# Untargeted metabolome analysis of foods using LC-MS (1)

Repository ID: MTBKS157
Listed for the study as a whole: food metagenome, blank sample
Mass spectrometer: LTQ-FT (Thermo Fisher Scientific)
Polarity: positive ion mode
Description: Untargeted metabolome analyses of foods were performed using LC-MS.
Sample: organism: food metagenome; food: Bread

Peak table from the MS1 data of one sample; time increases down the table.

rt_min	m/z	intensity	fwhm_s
105.16	1125.867	1.8e4	26
105.16	613.690	1.3e4	21
105.23	396.034	7.3e4	28
105.23	558.087	5.9e4	21
105.23	182.985	5.8e4	16
105.23	746.950	3.6e4	21
105.23	456.055	3.3e4	21
105.23	486.066	2.0e4	21
105.23	453.031	1.3e4	21
105.30	294.003	8.5e4	25
105.30	324.013	7.8e4	21
105.30	233.982	5.0e4	28
105.30	324.207	2.1e4	51
105.30	728.933	1.3e4	36
105.30	675.751	1.1e4	37
105.30	215.971	8.5e3	36
105.37	275.993	1.9e4	33
